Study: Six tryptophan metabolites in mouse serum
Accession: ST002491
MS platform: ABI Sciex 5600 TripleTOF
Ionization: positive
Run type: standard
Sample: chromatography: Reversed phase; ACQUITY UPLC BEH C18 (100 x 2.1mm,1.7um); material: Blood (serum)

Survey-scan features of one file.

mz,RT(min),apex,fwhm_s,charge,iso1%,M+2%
84.959,0.87,1.1e3,10,-,-,-
81.017,1.43,4.9e3,8,-,-,-
80.024,1.43,3.2e3,8,-,-,-
195.949,1.43,1.8e3,10,-,-,-
61.010,1.43,1.5e3,8,-,-,-
79.021,1.47,2.3e4,10,-,-,-
63.997,1.47,9.3e3,8,-,-,-
178.945,1.47,1.5e3,8,-,-,-
101.003,1.47,1.4e3,8,-,-,-
141.958,1.73,2.0e3,78,-,-,-
153.003,1.90,1.1e3,8,-,-,-
160.075,2.38,2.6e4,10,1,16,-
177.102,2.38,2.3e3,10,-,-,-
75.026,2.51,1.2e3,10,-,-,-
136.075,2.72,5.1e3,8,-,-,-
162.055,3.20,4.2e3,13,-,-,-
188.071,3.54,2.5e4,8,1,15,-
205.098,3.54,1.7e4,8,-,-,-
206.045,3.58,3.3e4,8,1,12,2
228.027,3.58,1.1e3,8,-,-,-
146.060,3.80,3.9e3,10,1,10,-
190.050,4.06,3.6e4,8,1,12,-
195.081,4.06,6.4e3,10,-,-,-
146.060,4.06,2.6e3,10,1,11,-
212.031,4.10,1.1e3,10,-,-,-
305.157,4.49,1.1e3,13,-,-,-
316.212,4.71,1.2e3,10,-,-,-
68.011,4.79,1.2e3,717,-,-,-
349.184,5.05,1.5e3,10,-,-,-
162.054,5.31,2.7e4,8,-,-,-
359.100,5.66,2.5e3,16,-,-,-
304.145,5.79,2.2e3,8,-,-,-
169.120,5.83,1.3e4,10,-,-,-
111.116,5.83,8.0e3,10,-,-,-
206.081,6.39,2.3e4,10,1,12,-
228.063,6.39,7.9e3,13,1,13,-
130.065,6.39,3.8e3,16,-,-,-
188.070,6.39,3.6e3,10,-,-,-
160.075,6.39,2.6e3,16,-,-,-
162.055,6.61,1.4e4,10,-,-,-
118.065,6.74,5.9e3,8,-,-,-
146.060,6.78,2.5e4,8,1,12,-
176.070,7.25,1.6e4,10,-,-,-
130.065,7.25,9.1e3,10,-,-,-
149.044,7.25,4.5e3,8,-,-,-
321.131,7.30,2.4e3,10,1,14,-
148.075,7.47,4.4e4,8,-,-,-
185.114,7.51,6.7e3,10,-,-,-
321.130,7.51,1.1e3,10,-,-,-
130.966,8.25,1.3e3,451,-,-,-
242.079,8.38,4.4e3,10,-,-,-
190.087,8.51,1.8e4,8,-,-,-
130.065,8.51,1.1e4,8,1,12,-
172.076,8.51,2.1e3,8,1,17,-
213.110,9.93,1.5e4,10,1,9,-
211.133,10.06,3.0e3,10,1,13,-
233.114,10.06,2.7e3,10,1,16,-
112.955,10.15,1.2e3,451,-,-,-
226.180,10.23,2.0e3,10,1,24,-
266.172,10.23,1.5e3,8,-,-,-
244.191,10.23,1.1e3,8,-,-,-
277.040,10.36,2.3e4,10,-,-,-
299.022,10.36,7.1e3,10,-,-,-
319.160,10.45,4.6e3,10,1,21,4
158.961,11.61,1.9e3,526,-,-,-
250.178,11.66,4.3e3,13,1,15,-
228.196,11.66,2.4e3,13,1,15,-
223.064,11.96,4.1e3,8,-,-,-
274.274,12.09,2.4e4,10,-,-,-
309.131,12.22,8.3e3,10,1,22,3
353.158,12.26,3.8e3,10,1,19,-
245.079,12.26,1.7e3,13,-,-,-
397.183,12.30,4.5e3,10,1,24,-
441.209,12.35,3.0e3,13,-,-,-
485.236,12.35,1.5e3,10,-,-,-
409.162,12.48,3.3e3,10,1,27,-
432.237,12.48,1.7e3,10,-,-,-
387.180,12.48,1.1e3,10,-,-,-
544.338,12.52,1.1e3,21,1,35,-
520.339,12.65,2.6e3,18,1,30,-
526.293,12.69,4.0e3,16,1,31,-
241.141,12.82,2.6e3,10,-,-,-
502.292,12.86,3.0e3,16,-,-,-
876.570,12.95,1.8e3,36,-,-,-
478.291,12.95,1.3e3,26,1,32,-
808.078,12.95,1.3e3,13,-,-,-
785.649,12.99,1.4e3,13,-,-,-
800.614,12.99,1.2e3,16,-,-,-
569.340,12.99,1.0e3,34,-,-,-
460.269,13.04,1.1e4,8,-,-,-
437.193,13.04,8.5e3,8,-,-,-
908.508,13.04,1.2e3,31,1,56,-
877.572,13.08,1.3e3,44,-,-,-
435.269,13.08,1.3e3,21,-,-,-
195.101,13.12,3.1e3,16,-,-,-
809.084,13.12,1.5e3,34,-,-,-
745.556,13.12,1.0e3,26,-,-,-
821.584,13.17,2.1e3,16,1,43,-
423.266,13.17,1.6e3,18,-,-,-
827.568,13.17,1.4e3,13,-,-,-
802.058,13.17,1.3e3,41,-,-,-
522.354,13.17,1.1e3,23,-,-,-
817.572,13.17,1.1e3,26,-,-,-
797.593,13.21,2.1e3,26,2,95,-
796.750,13.21,1.2e3,8,-,-,-
361.169,13.21,1.1e3,54,-,-,-
526.292,13.25,3.0e3,34,1,38,-
827.557,13.25,2.0e3,23,-,-,-
568.338,13.25,1.2e3,28,-,-,-
446.763,13.30,1.6e3,65,-,-,-
769.584,13.30,1.4e3,16,-,-,-
840.061,13.34,2.4e3,41,-,-,-
785.089,13.34,2.3e3,23,-,-,-
319.161,13.34,1.6e3,60,-,-,-
404.788,13.34,1.3e3,21,2,49,-
524.370,13.38,3.6e3,34,1,32,-
758.567,13.38,2.0e3,16,-,-,-
819.867,13.38,1.6e3,16,-,-,-
479.335,13.38,1.1e3,21,-,-,-
820.588,13.43,2.2e3,16,2,63,-
839.622,13.43,1.4e3,36,-,-,-
339.182,13.43,1.3e3,39,-,-,-
813.549,13.43,1.3e3,39,-,-,-
860.613,13.43,1.3e3,13,-,-,-
792.550,13.47,2.4e3,18,1,67,-
822.602,13.47,2.3e3,18,-,-,-
446.268,13.47,1.8e3,26,-,-,-
757.551,13.47,1.4e3,18,-,-,-
823.644,13.47,1.2e3,23,-,-,-
815.622,13.51,3.1e3,26,-,-,-
778.573,13.51,2.9e3,23,-,-,-
776.559,13.51,2.8e3,13,-,-,-
813.678,13.51,2.4e3,13,-,-,-
848.621,13.51,2.1e3,34,-,-,-
433.765,13.51,2.1e3,88,-,-,-
445.764,13.51,1.9e3,60,-,-,-
839.071,13.51,1.7e3,21,-,-,-
821.626,13.51,1.4e3,16,-,-,-
921.256,13.51,1.3e3,16,-,-,-
829.573,13.51,1.3e3,23,-,-,-
506.360,13.56,1.2e4,129,1,34,12
896.046,13.56,2.6e3,10,-,-,-
760.660,13.56,2.6e3,13,-,-,-
799.605,13.56,2.6e3,13,-,-,-
821.614,13.56,2.4e3,21,-,-,-
795.599,13.56,2.3e3,28,-,-,-
889.520,13.56,2.2e3,10,-,-,-
420.766,13.56,2.2e3,16,-,-,-
435.263,13.56,1.4e3,26,-,-,-
122.096,13.56,1.3e3,174,-,-,-
627.527,13.56,1.0e3,8,-,-,-
810.599,13.60,1.7e5,117,1,53,-
744.550,13.60,3.8e3,41,-,-,-
815.560,13.60,3.5e3,93,-,-,-
825.558,13.60,2.9e3,16,-,-,-
794.599,13.60,2.8e3,10,-,-,-
894.990,13.60,2.3e3,39,-,-,-
770.563,13.60,2.3e3,44,-,-,-
785.106,13.60,2.2e3,36,-,-,-
776.609,13.60,1.8e3,23,-,-,-
479.330,13.60,1.7e3,8,-,-,-
434.261,13.60,1.6e3,18,-,-,-
397.330,13.60,1.4e3,26,-,-,-
791.606,13.60,1.2e3,28,-,-,-
826.055,13.60,1.1e3,44,-,-,-
734.568,13.64,8.6e3,57,1,51,-
812.669,13.64,4.5e3,41,-,-,-
422.264,13.64,3.9e3,117,-,-,-
758.560,13.64,2.8e3,10,-,-,-
843.458,13.64,2.6e3,21,-,-,-
802.049,13.64,2.5e3,16,-,-,-
754.571,13.64,2.3e3,18,-,-,-
877.566,13.64,1.6e3,31,-,-,-
759.639,13.69,4.7e3,18,-,-,-
785.586,13.69,3.3e3,23,-,-,-
839.565,13.69,2.9e3,23,1,41,-
805.565,13.69,2.3e3,18,-,-,-
424.776,13.69,1.5e3,31,-,-,-
814.077,13.69,1.3e3,16,-,-,-
832.581,13.73,1.2e4,109,1,58,-
857.584,13.73,7.6e3,199,-,-,-
827.058,13.73,3.1e3,44,2,102,-
775.605,13.73,2.8e3,10,-,-,-
821.589,13.73,2.7e3,23,2,102,-
761.641,13.73,1.6e3,13,-,-,-
821.074,13.73,1.1e3,41,-,-,-
789.609,13.77,2.2e4,350,-,-,-
837.614,13.77,1.6e4,174,-,-,-
888.523,13.77,3.5e3,13,-,-,-
797.587,13.77,2.8e3,31,-,-,-
816.559,13.77,2.7e3,34,-,-,-
851.559,13.77,1.9e3,16,-,-,-
796.074,13.77,1.9e3,23,-,-,-
228.194,13.77,1.5e3,16,-,-,-
818.853,13.81,2.7e3,34,-,-,-
721.593,13.81,1.9e3,13,-,-,-
877.584,13.81,1.7e3,21,-,-,-
824.613,13.86,4.1e3,23,-,-,-
747.603,13.86,2.2e3,21,-,-,-
447.261,13.86,1.6e3,16,-,-,-
